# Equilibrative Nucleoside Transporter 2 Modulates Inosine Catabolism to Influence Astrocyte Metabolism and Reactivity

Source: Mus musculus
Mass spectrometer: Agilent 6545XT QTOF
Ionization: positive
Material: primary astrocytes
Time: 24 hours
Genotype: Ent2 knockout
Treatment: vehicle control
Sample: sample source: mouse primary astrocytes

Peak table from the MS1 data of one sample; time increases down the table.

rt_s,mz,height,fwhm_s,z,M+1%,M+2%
51,602.946,6.2e2,8,-,-,-
51,1072.872,5.8e2,9,-,-,-
51,1191.851,3.7e2,6,-,-,-
51,387.192,1.4e3,3,-,-,-
51,606.940,5.8e2,10,-,-,-
51,138.127,4.1e2,4,-,-,-
51,1193.848,3.1e2,5,-,-,-
52,228.194,3.5e2,3,-,-,-
53,959.885,6.1e2,9,-,-,-
53,842.902,3.6e2,9,-,-,-
54,190.125,5.0e2,2,-,-,-
55,1076.866,6.0e2,11,-,-,-
55,142.035,5.3e2,7,-,-,-
55,251.999,1.1e3,18,-,-,-
55,696.435,1.1e3,2,-,-,-
55,103.075,8.5e2,1,-,-,-
55,428.284,7.9e2,2,-,-,-
55,245.136,7.5e2,2,-,-,-
55,384.259,7.2e2,2,-,-,-
55,253.996,6.6e2,8,-,-,-
55,289.162,5.4e2,3,-,-,-
55,401.261,4.7e2,2,-,-,-
56,273.166,1.4e3,2,-,-,-
56,59.049,1.1e3,3,-,-,-
56,124.025,9.6e2,4,-,-,-
56,393.208,4.9e2,2,-,-,-
56,423.274,4.6e2,2,-,-,-
56,143.018,4.4e2,3,-,-,-
56,158.996,3.9e2,2,-,-,-
56,87.045,3.3e2,4,-,-,-
56,82.998,1.2e3,5,-,-,-
56,101.008,4.0e2,4,-,-,-
56,163.959,3.3e2,5,-,-,-
57,349.182,4.1e2,5,-,-,-
57,139.093,3.0e2,2,-,-,-
57,344.227,8.4e2,8,-,-,-
58,305.157,7.7e2,7,-,-,-
58,194.117,1.1e3,12,-,-,-
58,141.110,7.8e2,11,-,-,-
58,300.201,5.1e2,7,-,-,-
59,146.165,6.2e2,6,-,-,-
60,215.223,1.0e3,8,-,-,-
60,124.076,3.8e2,7,-,-,-
60,158.165,2.7e2,4,-,-,-
61,72.081,3.1e2,4,-,-,-
61,129.139,7.3e2,7,-,-,-
61,203.223,7.0e2,9,-,-,-
61,227.185,4.3e2,6,-,-,-
61,255.003,3.3e2,5,-,-,-
61,172.132,3.0e2,4,-,-,-
62,91.054,3.7e2,7,-,-,-
62,387.192,2.7e2,4,-,-,-
63,473.263,9.1e2,10,1,29,-
63,222.113,4.0e2,7,-,-,-
64,109.076,3.7e2,5,-,-,-
66,139.088,6.6e2,13,-,-,-
66,327.200,6.9e2,4,-,-,-
67,261.130,1.1e3,12,-,-,-
67,261.034,3.4e2,5,-,-,-
67,116.071,3.0e2,7,-,-,-
68,130.159,1.5e3,4,-,-,-
68,133.086,1.3e3,4,-,-,-
68,202.179,7.1e2,5,-,-,-
68,368.015,5.4e2,3,-,-,-
68,227.177,4.9e2,2,-,-,-
68,177.112,3.9e2,12,-,-,-
68,111.044,3.5e2,2,-,-,-
68,259.967,3.3e2,2,-,-,-
68,366.000,1.3e3,4,-,-,-
68,286.997,9.0e2,4,-,-,-
68,226.180,4.9e2,4,-,-,-
68,347.035,4.5e2,4,-,-,-
68,402.071,4.4e2,2,-,-,-
68,222.113,4.0e2,4,-,-,-
68,724.884,3.3e2,8,-,-,-
69,386.083,8.5e2,5,-,-,-
69,223.976,4.9e2,7,-,-,-
69,227.223,8.1e2,7,-,-,-
70,85.910,3.2e2,12,-,-,-
71,251.981,3.1e2,8,-,-,-
71,158.165,2.7e2,7,-,-,-
71,228.195,5.4e2,14,-,-,-
72,105.954,4.0e2,15,-,-,-
72,59.060,8.9e2,6,-,-,-
72,427.377,8.0e2,10,-,-,-
72,123.116,5.5e2,3,-,-,-
72,203.976,4.9e2,9,-,-,-
72,425.362,4.7e2,8,-,-,-
72,116.071,3.4e2,11,-,-,-
72,141.110,3.1e2,4,-,-,-
73,99.044,8.4e2,16,-,-,-
73,492.916,4.4e2,16,-,-,-
73,211.133,4.2e2,19,-,-,-
73,193.122,3.7e2,18,-,-,-
73,109.064,7.5e2,4,-,-,-
73,375.934,6.0e2,14,-,-,-
73,373.937,5.7e2,19,-,-,-
73,726.881,5.5e2,21,-,-,-
73,728.878,5.2e2,20,-,-,-
73,391.908,4.4e2,4,-,-,-
73,747.810,3.6e2,4,-,-,-
73,255.195,3.5e2,4,-,-,-
73,149.132,3.3e2,5,-,-,-
73,253.179,3.0e2,2,-,-,-
74,195.137,9.5e2,3,-,-,-
74,139.972,8.2e2,10,-,-,-
74,157.943,5.5e2,5,-,-,-
74,142.090,4.3e2,3,-,-,-
74,389.911,4.2e2,3,-,-,-
74,127.112,3.2e2,3,-,-,-
74,209.117,3.0e2,3,-,-,-
74,83.050,1.1e3,4,-,-,-
74,134.063,1.1e3,5,-,-,-
74,317.174,8.1e2,3,-,-,-
74,101.060,7.0e2,14,-,-,-
74,192.138,7.0e2,4,-,-,-
74,101.040,6.0e2,3,-,-,-
74,149.096,4.3e2,3,-,-,-
74,239.127,4.1e2,5,-,-,-
74,251.126,4.0e2,6,-,-,-
74,316.321,3.6e2,6,-,-,-
74,190.158,3.0e2,3,-,-,-
74,225.111,2.8e2,3,-,-,-
74,118.122,2.6e2,5,-,-,-
75,79.054,1.5e3,4,-,-,-
75,95.086,1.2e3,9,-,-,-
75,118.013,8.6e2,5,-,-,-
75,84.003,7.8e2,5,-,-,-
75,176.875,6.1e2,7,-,-,-
75,124.025,5.8e2,19,-,-,-
75,208.169,5.5e2,4,-,-,-
75,159.059,5.3e2,4,-,-,-
75,191.155,5.3e2,3,-,-,-
75,193.142,3.6e2,3,-,-,-
75,208.133,2.7e2,4,-,-,-
75,185.117,2.3e2,4,-,-,-
75,134.096,1.3e3,4,-,-,-
75,235.019,1.3e3,6,-,-,-
75,139.075,1.1e3,7,-,-,-
75,111.080,8.3e2,3,-,-,-
75,109.101,7.8e2,23,-,-,-
75,164.106,7.8e2,3,-,-,-
75,140.106,7.4e2,4,-,-,-
75,248.051,6.6e2,3,-,-,-
75,55.054,6.4e2,5,-,-,-
75,93.070,5.7e2,29,-,-,-
75,161.107,5.1e2,3,-,-,-
75,374.945,4.9e2,3,-,-,-
75,390.918,4.5e2,2,-,-,-
75,227.157,4.2e2,2,-,-,-
75,224.201,4.2e2,3,-,-,-
75,270.978,3.9e2,2,-,-,-
75,165.091,3.1e2,6,-,-,-
75,210.185,3.0e2,2,-,-,-
75,206.117,2.8e2,3,-,-,-
76,372.140,1.6e3,3,-,-,-
76,81.070,1.4e3,5,-,-,-
76,212.143,1.2e3,4,-,-,-
76,288.289,1.2e3,7,-,-,-
76,167.107,1.1e3,12,-,-,-
76,182.153,1.1e3,4,-,-,-
76,124.111,7.4e2,3,-,-,-
76,169.086,7.1e2,21,-,-,-
76,168.138,6.3e2,4,-,-,-
76,135.104,6.1e2,3,-,-,-
76,96.080,5.5e2,5,-,-,-
76,168.103,5.3e2,3,-,-,-
76,144.082,5.2e2,4,-,-,-
76,213.145,5.1e2,4,-,-,-
76,147.092,5.0e2,3,-,-,-
76,172.112,4.9e2,3,-,-,-
76,369.989,4.5e2,3,-,-,-
76,240.196,4.4e2,3,-,-,-
76,684.200,4.3e2,3,-,-,-
76,55.989,4.3e2,4,-,-,-
76,86.970,3.5e2,4,-,-,-
76,166.061,3.3e2,3,-,-,-
76,758.217,2.5e2,2,-,-,-
76,178.158,1.5e3,4,-,-,-
76,237.195,1.2e3,4,-,-,-
76,128.107,1.2e3,3,-,-,-
76,110.059,9.9e2,5,-,-,-
76,178.122,9.0e2,4,-,-,-
76,114.092,8.5e2,5,-,-,-
76,214.144,7.8e2,4,-,-,-
76,183.101,7.3e2,4,-,-,-
76,94.065,6.3e2,5,-,-,-
76,181.123,6.3e2,9,-,-,-
76,166.122,5.9e2,4,-,-,-
76,109.076,5.8e2,45,-,-,-
76,180.138,5.7e2,3,-,-,-
76,141.091,5.6e2,9,-,-,-
76,226.143,5.5e2,4,-,-,-
76,90.091,4.9e2,6,-,-,-
76,155.107,4.8e2,7,-,-,-
76,180.102,4.7e2,18,-,-,-
76,210.149,3.9e2,4,-,-,-
76,141.066,3.8e2,2,-,-,-
76,206.190,3.4e2,2,-,-,-
76,178.873,3.3e2,2,-,-,-
76,105.070,3.3e2,5,-,-,-
76,220.206,3.2e2,3,-,-,-
76,92.050,2.9e2,2,-,-,-
77,130.086,1.5e3,2,-,-,-
77,281.160,1.4e3,2,-,-,-
77,102.091,1.3e3,5,-,-,-
77,249.135,1.0e3,2,-,-,-
77,96.045,7.3e2,9,-,-,-
77,189.999,7.2e2,2,-,-,-
77,131.082,5.9e2,3,-,-,-
77,236.164,4.5e2,4,-,-,-
77,205.134,4.5e2,5,-,-,-
77,172.132,3.3e2,3,-,-,-
77,206.154,3.1e2,3,-,-,-
77,182.118,2.8e2,3,-,-,-
77,148.043,1.5e3,2,-,-,-
77,95.060,1.5e3,3,-,-,-
77,115.087,1.4e3,2,-,-,-
77,604.352,1.4e3,2,-,-,-
77,197.968,1.4e3,2,-,-,-
77,393.209,1.3e3,2,-,-,-
77,423.274,1.1e3,2,-,-,-
77,87.044,1.1e3,3,-,-,-
77,153.138,1.1e3,2,-,-,-
77,277.104,8.9e2,2,-,-,-
77,169.133,8.9e2,2,-,-,-
77,445.287,8.8e2,2,-,-,-
77,379.248,8.1e2,2,-,-,-
77,370.736,7.9e2,2,-,-,-
77,467.301,7.6e2,2,-,-,-
77,171.988,7.6e2,5,-,-,-
77,158.027,6.3e2,2,-,-,-
77,100.952,6.1e2,7,-,-,-
77,112.076,6.1e2,8,-,-,-
77,98.006,5.8e2,2,-,-,-
77,197.074,5.6e2,2,-,-,-
77,265.132,5.5e2,3,-,-,-
77,250.989,5.2e2,11,-,-,-
77,489.313,5.0e2,2,-,-,-
77,153.101,4.3e2,3,-,-,-
77,167.153,3.9e2,2,-,-,-
77,135.117,3.7e2,3,-,-,-
78,131.027,1.6e3,2,-,-,-
78,159.082,1.3e3,2,-,-,-
78,114.056,1.2e3,3,-,-,-
78,255.955,1.1e3,2,-,-,-
78,168.065,1.1e3,2,-,-,-
78,171.149,9.9e2,2,-,-,-
78,336.974,9.7e2,2,-,-,-
78,526.291,9.1e2,2,-,-,-
78,98.060,7.8e2,6,-,-,-
78,74.060,7.1e2,3,-,-,-
78,156.011,6.7e2,2,-,-,-
78,113.060,6.6e2,23,-,-,-
78,272.975,6.5e2,5,-,-,-
78,127.086,4.8e2,6,-,-,-
78,56.050,4.1e2,2,-,-,-
78,483.024,4.0e2,4,-,-,-
78,163.042,1.6e3,2,-,-,-
78,102.012,1.4e3,2,-,-,-
78,145.032,1.1e3,1,-,-,-
78,299.985,1.0e3,4,-,-,-
78,75.027,7.2e2,2,-,-,-
78,113.071,7.0e2,3,-,-,-
78,118.024,5.4e2,2,-,-,-
79,119.019,1.0e3,2,-,-,-
79,90.012,7.4e2,2,-,-,-
79,444.116,6.0e2,2,-,-,-
79,138.938,5.5e2,3,-,-,-
79,182.190,5.4e2,2,-,-,-
79,330.987,4.9e2,2,-,-,-
79,168.011,8.4e2,3,-,-,-
79,285.097,8.3e2,4,-,-,-
79,184.006,4.0e2,3,-,-,-
80,282.191,1.0e3,3,-,-,-
80,199.054,9.5e2,4,-,-,-
80,290.931,5.7e2,2,-,-,-
80,267.146,7.0e2,5,-,-,-
80,316.284,4.5e2,2,-,-,-
81,115.076,5.7e2,21,-,-,-
81,222.112,5.6e2,35,-,-,-
81,123.117,4.1e2,12,-,-,-
81,247.113,3.9e2,6,-,-,-
81,103.955,8.7e2,7,-,-,-
81,105.954,3.2e2,6,-,-,-
82,201.102,1.5e3,35,-,-,-
82,132.065,1.4e3,6,-,-,-
82,100.040,1.3e3,7,-,-,-
82,562.342,9.1e2,5,2,46,-
82,584.355,8.8e2,4,2,56,-
82,606.368,8.8e2,4,2,57,-
82,672.406,7.0e2,5,2,57,-
82,694.420,5.7e2,4,2,57,-
82,540.328,5.4e2,4,-,-,-
82,251.982,3.1e2,6,-,-,-
82,313.186,2.9e2,2,-,-,-
82,186.113,2.8e2,4,-,-,-
82,628.381,9.0e2,4,2,70,-
82,650.393,8.7e2,4,2,56,-
82,146.081,7.9e2,6,-,-,-
82,83.085,4.9e2,14,-,-,-
82,518.316,4.7e2,5,-,-,-
82,318.939,3.6e2,8,-,-,-
83,198.185,1.4e3,3,1,22,-
83,206.102,9.8e2,6,-,-,-
83,227.164,9.4e2,4,-,-,-
83,208.169,6.1e2,4,-,-,-
83,195.138,5.5e2,31,-,-,-
83,209.154,5.2e2,5,-,-,-
83,716.432,4.9e2,3,-,-,-
83,269.158,4.2e2,3,-,-,-
83,143.117,6.2e2,31,-,-,-
83,144.065,6.0e2,8,-,-,-
83,203.139,3.9e2,4,-,-,-
84,223.976,7.3e2,11,-,-,-
84,291.142,3.3e2,3,-,-,-
84,227.126,3.1e2,10,-,-,-
84,225.132,6.5e2,19,-,-,-
84,213.104,5.9e2,9,-,-,-
84,152.107,2.9e2,5,-,-,-
85,128.070,8.9e2,15,-,-,-
85,56.049,3.7e2,8,-,-,-
85,127.112,3.3e2,3,-,-,-
85,104.107,7.7e2,38,-,-,-
85,239.127,3.1e2,10,-,-,-
85,251.125,2.8e2,4,-,-,-
86,288.217,1.0e3,3,-,-,-
86,276.977,5.5e2,7,-,-,-
86,195.100,3.9e2,2,-,-,-
86,271.074,3.9e2,4,-,-,-
86,202.105,3.5e2,13,-,-,-
86,74.060,1.4e3,7,-,-,-
86,413.264,4.3e2,10,-,-,-
86,170.118,2.9e2,6,-,-,-
87,269.059,3.2e2,4,-,-,-
87,104.071,1.1e3,14,-,-,-
87,97.065,1.1e3,37,-,-,-
87,211.119,5.4e2,5,-,-,-
87,54.034,3.7e2,6,-,-,-
87,83.050,3.6e2,3,-,-,-
87,141.065,3.4e2,3,-,-,-
87,255.089,3.1e2,3,-,-,-
88,153.091,7.2e2,11,-,-,-
88,252.158,4.9e2,3,-,-,-
88,308.139,3.8e2,5,-,-,-
88,212.164,8.4e2,4,-,-,-
88,383.989,7.6e2,5,-,-,-
88,404.087,5.3e2,5,-,-,-
88,111.044,5.2e2,10,-,-,-
88,327.179,3.2e2,5,-,-,-
88,149.082,3.1e2,4,-,-,-
88,116.071,2.8e2,6,-,-,-
89,134.082,1.3e3,7,-,-,-
89,336.974,9.1e2,4,-,-,-
89,447.343,4.1e2,18,-,-,-
89,86.060,1.3e3,38,-,-,-
89,140.102,5.1e2,6,-,-,-
89,155.107,3.8e2,11,-,-,-
89,461.133,3.3e2,4,-,-,-
90,241.030,1.1e3,7,-,-,-
90,503.035,3.8e2,4,-,-,-
90,467.245,7.8e2,5,-,-,-
90,421.328,6.4e2,18,-,-,-
91,546.999,5.4e2,5,-,-,-
91,215.978,3.1e2,6,-,-,-
91,302.967,2.7e2,5,-,-,-
91,263.013,9.9e2,7,-,-,-
91,209.989,4.5e2,6,-,-,-
91,322.950,4.2e2,6,-,-,-
91,562.972,3.7e2,4,-,-,-
91,449.358,3.4e2,18,-,-,-
91,363.161,3.2e2,6,-,-,-
92,82.914,2.8e2,4,-,-,-
92,306.976,6.0e2,10,-,-,-
92,525.016,5.8e2,4,-,-,-
92,124.076,5.5e2,4,-,-,-
92,85.910,4.3e2,39,-,-,-
92,88.076,3.6e2,17,-,-,-
92,247.019,2.7e2,5,-,-,-
93,129.023,1.4e3,8,-,-,-
93,117.023,8.8e2,7,-,-,-
93,193.108,3.4e2,4,-,-,-
94,213.032,9.7e2,8,-,-,-
95,150.112,1.5e3,9,-,-,-
95,208.100,3.4e2,4,-,-,-
96,84.045,1.5e3,10,-,-,-
96,166.086,3.2e2,6,-,-,-
96,56.049,3.0e2,5,-,-,-
98,149.082,6.3e2,13,-,-,-
98,198.149,4.4e2,12,-,-,-
98,245.094,3.7e2,5,-,-,-
98,100.040,3.3e2,2,-,-,-
99,155.108,4.1e2,6,-,-,-
99,141.090,2.6e2,4,-,-,-
99,80.050,1.3e3,9,-,-,-
99,168.065,9.4e2,12,-,-,-
99,126.074,8.2e2,11,-,-,-
99,118.122,3.0e2,6,-,-,-
100,123.117,4.2e2,17,-,-,-
100,170.118,3.1e2,5,-,-,-
